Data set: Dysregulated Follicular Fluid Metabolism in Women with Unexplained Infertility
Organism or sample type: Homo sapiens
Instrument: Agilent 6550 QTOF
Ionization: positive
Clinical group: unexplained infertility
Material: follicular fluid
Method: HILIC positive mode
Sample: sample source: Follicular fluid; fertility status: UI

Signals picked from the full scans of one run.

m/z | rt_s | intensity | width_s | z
261.2376 | 368 | 9.9e3 | 29 | -
769.5371 | 368 | 8.7e3 | 20 | -
669.4748 | 368 | 7.7e3 | 26 | -
532.4359 | 368 | 7.4e3 | 20 | -
575.4784 | 368 | 7.3e3 | 20 | -
583.3938 | 368 | 7.2e3 | 30 | -
712.5151 | 368 | 6.9e3 | 26 | -
332.2738 | 368 | 6.7e3 | 26 | -
624.4166 | 368 | 6.5e3 | 30 | -
385.2697 | 368 | 6.4e3 | 29 | -
456.3107 | 368 | 6.4e3 | 15 | -
581.3762 | 368 | 6.2e3 | 30 | -
130.1323 | 368 | 6.0e3 | 35 | -
697.4697 | 368 | 5.9e3 | 26 | -
489.3938 | 368 | 5.9e3 | 15 | -
667.4559 | 368 | 5.8e3 | 30 | -
740.5110 | 368 | 5.1e3 | 30 | -
595.3907 | 368 | 4.8e3 | 87 | -
641.4806 | 368 | 4.7e3 | 20 | -
738.4937 | 368 | 4.4e3 | 30 | -
404.3790 | 368 | 4.3e3 | 20 | -
681.4690 | 368 | 4.2e3 | 26 | -
232.2105 | 368 | 4.2e3 | 15 | -
710.4975 | 368 | 4.1e3 | 20 | -
454.3112 | 368 | 4.0e3 | 41 | -
654.4280 | 368 | 3.7e3 | 81 | -
371.2716 | 368 | 3.7e3 | 16 | -
526.3345 | 372 | 1.0e4 | 39 | -
437.1911 | 372 | 8.7e3 | 48 | -
640.4134 | 372 | 8.6e3 | 70 | 1
147.1586 | 372 | 7.0e3 | 26 | -
276.0870 | 372 | 6.0e3 | 66 | -
218.1962 | 372 | 6.0e3 | 23 | -
597.3708 | 372 | 5.9e3 | 30 | -
754.4927 | 372 | 4.9e3 | 30 | -
429.1187 | 375 | 8.6e3 | 21 | -
402.1634 | 375 | 5.4e3 | 15 | -
347.1230 | 375 | 5.3e3 | 63 | -
317.1115 | 375 | 5.2e3 | 18 | -
368.2731 | 379 | 1.1e4 | 17 | -
280.1721 | 379 | 1.1e4 | 21 | -
465.2832 | 379 | 1.1e4 | 46 | -
213.1696 | 379 | 1.1e4 | 33 | -
353.2242 | 379 | 1.1e4 | 17 | -
285.2372 | 379 | 1.0e4 | 33 | -
362.1709 | 379 | 1.0e4 | 44 | -
425.2931 | 379 | 1.0e4 | 17 | -
382.2512 | 379 | 1.0e4 | 35 | -
271.2218 | 379 | 1.0e4 | 39 | -
488.2469 | 379 | 9.5e3 | 13 | -
356.2718 | 379 | 9.3e3 | 36 | -
576.3130 | 379 | 9.2e3 | 24 | -
403.1963 | 379 | 9.0e3 | 21 | -
327.2487 | 379 | 8.8e3 | 21 | -
447.1849 | 379 | 8.4e3 | 20 | -
284.2069 | 379 | 7.9e3 | 17 | -
396.2662 | 379 | 7.8e3 | 43 | -
408.2615 | 379 | 7.1e3 | 57 | -
183.1589 | 379 | 6.9e3 | 29 | -
342.2577 | 379 | 6.9e3 | 46 | -
252.1774 | 379 | 6.7e3 | 32 | -
517.2745 | 379 | 6.7e3 | 17 | -
323.2139 | 379 | 6.7e3 | 32 | -
289.2323 | 379 | 6.5e3 | 29 | -
398.2841 | 379 | 6.2e3 | 21 | -
404.1432 | 379 | 5.9e3 | 36 | -
239.1464 | 379 | 5.9e3 | 37 | -
619.3536 | 379 | 5.7e3 | 61 | -
552.3493 | 379 | 5.3e3 | 20 | -
481.3108 | 379 | 5.1e3 | 28 | -
413.2930 | 379 | 4.8e3 | 40 | -
680.3680 | 379 | 4.5e3 | 32 | -
142.1318 | 379 | 4.4e3 | 40 | -
450.2694 | 382 | 1.1e4 | 13 | -
551.3194 | 382 | 1.1e4 | 13 | -
258.1899 | 382 | 1.1e4 | 17 | -
260.2058 | 382 | 1.1e4 | 17 | -
286.1294 | 382 | 1.1e4 | 20 | -
508.2854 | 382 | 1.1e4 | 24 | -
533.3051 | 382 | 1.0e4 | 13 | -
256.2109 | 382 | 1.0e4 | 17 | -
521.3071 | 382 | 1.0e4 | 13 | -
156.1480 | 382 | 1.0e4 | 17 | -
311.1617 | 382 | 1.0e4 | 73 | -
590.3280 | 382 | 1.0e4 | 20 | -
562.3277 | 382 | 1.0e4 | 28 | 1
490.2666 | 382 | 9.7e3 | 17 | -
116.1056 | 382 | 9.7e3 | 20 | -
331.2419 | 382 | 9.6e3 | 13 | -
606.3268 | 382 | 9.4e3 | 20 | -
370.2526 | 382 | 9.1e3 | 24 | -
158.1259 | 382 | 8.9e3 | 28 | -
419.2274 | 382 | 8.8e3 | 28 | -
459.1834 | 382 | 8.7e3 | 24 | -
481.2745 | 382 | 8.5e3 | 21 | -
563.2837 | 382 | 8.3e3 | 10 | -
545.2705 | 382 | 8.2e3 | 17 | -
592.3097 | 382 | 8.2e3 | 13 | -
502.2273 | 382 | 8.1e3 | 17 | -
315.2472 | 382 | 7.9e3 | 17 | -
